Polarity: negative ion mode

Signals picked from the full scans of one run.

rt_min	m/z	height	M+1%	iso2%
4.48	86.025	5.7e4	-	-
4.48	147.046	5.5e4	-	-
4.48	722.517	5.2e4	-	-
4.48	247.027	5.0e4	-	-
4.48	242.031	3.9e4	-	-
4.50	436.079	2.2e5	-	-
4.50	409.045	1.3e5	-	-
4.50	565.088	1.2e5	34	-
4.50	437.040	1.0e5	-	-
4.50	677.049	5.9e4	-	-
4.50	480.082	5.8e4	-	-
4.50	434.063	5.3e4	-	-
4.51	162.013	1.8e5	-	-
4.51	432.120	1.6e5	-	-
4.51	176.029	8.7e4	-	-
4.51	152.981	7.7e4	-	-
4.51	792.546	7.0e4	-	-
4.51	404.089	6.9e4	-	-
4.51	870.593	6.7e4	-	-
4.51	621.077	5.8e4	-	-
4.51	351.058	5.1e4	-	-
4.51	112.004	5.0e4	-	-
4.51	462.070	4.8e4	-	-
4.51	382.036	4.6e4	-	-
4.51	742.543	4.4e4	-	-
4.51	486.057	4.1e4	-	-
4.51	307.113	3.8e4	-	-
4.53	173.096	2.2e5	-	-
4.53	137.036	9.5e4	-	-
4.53	418.081	7.1e4	-	-
4.53	203.037	6.6e4	-	-
4.53	93.035	6.4e4	-	-
4.53	153.031	5.8e4	-	-
4.53	125.036	5.7e4	-	-
4.53	157.015	5.0e4	-	-
4.55	72.993	1.7e5	-	-
4.55	487.054	1.3e5	-	-
4.55	303.036	5.1e4	-	-
4.55	206.031	4.9e4	-	-
4.55	125.025	4.9e4	-	-
